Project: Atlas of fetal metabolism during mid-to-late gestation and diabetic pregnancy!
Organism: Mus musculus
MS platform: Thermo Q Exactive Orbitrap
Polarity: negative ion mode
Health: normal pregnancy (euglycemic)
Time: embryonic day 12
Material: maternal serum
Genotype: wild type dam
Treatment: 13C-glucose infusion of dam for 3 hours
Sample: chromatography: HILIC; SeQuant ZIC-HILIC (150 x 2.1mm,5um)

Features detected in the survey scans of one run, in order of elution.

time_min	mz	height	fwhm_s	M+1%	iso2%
3.80	234.097	1.4e4	16	-	-
3.86	130.049	3.3e5	51	7	-
3.86	103.027	2.7e5	23	-	-
3.86	103.066	2.5e5	13	-	-
3.86	147.065	9.2e4	48	-	-
3.86	339.982	7.5e4	29	-	-
3.86	371.032	5.4e4	45	-	-
3.86	329.133	3.8e4	51	-	-
3.86	164.056	2.7e4	32	-	-
3.86	222.990	2.3e4	16	-	-
3.86	210.043	2.2e4	32	-	-
3.86	134.971	2.1e4	62	-	-
3.86	275.934	2.0e4	46	-	-
3.86	400.090	1.6e4	23	-	-
3.86	505.147	1.6e4	29	-	-
3.91	183.028	1.2e5	73	-	-
3.91	175.060	5.9e4	32	-	-
3.91	215.072	5.6e4	19	-	-
3.91	116.958	5.3e4	185	-	-
3.91	185.026	3.9e4	125	-	-
3.91	190.070	3.5e4	64	-	-
3.91	182.996	3.4e4	86	-	-
3.91	215.127	3.3e4	61	-	-
3.91	232.923	2.9e4	99	-	-
3.91	125.899	2.4e4	39	-	-
3.91	165.995	2.3e4	81	-	-
3.91	137.026	2.2e4	222	-	-
3.91	166.110	2.2e4	167	-	-
3.91	95.004	2.1e4	29	-	-
3.91	373.053	1.9e4	16	-	-
3.91	100.003	1.7e4	32	-	-
3.91	168.057	1.7e4	68	-	-
3.91	213.185	1.6e4	26	-	-
3.91	289.139	1.5e4	26	-	-
3.97	103.049	3.0e5	19	-	-
3.97	196.027	2.2e5	38	13	-
3.97	103.035	2.0e5	13	-	-
3.97	181.026	1.7e5	64	-	-
3.97	235.071	9.0e4	25	-	-
3.97	103.034	8.7e4	38	-	-
3.97	103.046	8.0e4	19	-	-
3.97	298.105	3.8e4	45	-	-
3.97	357.006	3.8e4	29	-	-
3.97	163.038	2.2e4	55	-	-
3.97	144.029	2.0e4	36	-	-
3.97	137.985	2.0e4	49	-	-
3.97	355.014	2.0e4	19	-	-
3.97	459.163	2.0e4	19	-	-
3.97	261.149	1.7e4	74	-	-
3.97	334.025	1.6e4	25	-	-
3.97	193.107	1.5e4	65	-	-
3.97	169.060	1.3e4	29	-	-
4.02	103.010	2.0e5	41	-	-
4.02	103.035	1.9e5	29	-	-
4.02	338.035	1.0e5	31	-	-
4.02	179.010	8.0e4	41	-	-
4.02	202.987	5.1e4	45	-	-
4.02	103.032	4.8e4	25	-	-
4.02	456.070	3.8e4	13	-	-
4.02	411.088	3.5e4	51	-	-
4.02	354.991	2.2e4	33	-	-
4.02	355.134	2.1e4	22	-	-
4.02	257.923	2.1e4	77	-	-
4.02	377.104	2.1e4	16	-	-
4.07	298.159	2.8e5	45	8	-
4.07	410.086	7.8e4	25	-	-
4.07	112.959	5.6e4	273	-	-
4.07	147.043	4.7e4	25	-	-
4.07	376.100	2.7e4	16	-	-
4.07	94.991	2.3e4	67	-	-
4.07	205.117	2.0e4	29	-	-
4.07	96.991	1.5e4	48	-	-
4.07	433.071	1.4e4	19	-	-
4.12	103.051	2.3e5	45	-	-
4.12	82.953	2.2e5	25	-	-
4.12	103.011	1.6e5	38	-	-
4.12	327.022	1.1e5	19	-	-
4.12	103.024	9.0e4	48	-	-
4.12	408.139	9.0e4	28	24	-
4.12	177.075	6.0e4	64	-	-
4.12	84.950	5.5e4	28	-	-
4.12	329.019	4.2e4	16	-	-
4.12	269.066	4.0e4	31	-	-
4.12	160.039	2.5e4	48	-	-
4.12	425.119	2.4e4	19	-	-
4.12	137.939	2.0e4	140	-	-
4.12	206.081	2.0e4	42	-	-
4.18	89.020	2.9e5	16	-	-
4.18	243.061	1.2e5	41	-	-
4.18	92.023	1.2e5	13	-	-
4.18	295.149	1.1e5	45	28	-
4.18	200.060	1.0e5	22	-	-
4.18	92.057	8.1e4	22	-	-
4.18	133.049	7.9e4	38	-	-
4.18	148.060	5.4e4	38	-	-
4.18	261.021	4.0e4	19	-	-
4.18	427.110	3.9e4	32	-	-
4.18	300.144	3.2e4	19	-	-
4.18	329.038	2.8e4	16	-	-
4.18	135.047	2.7e4	16	-	-
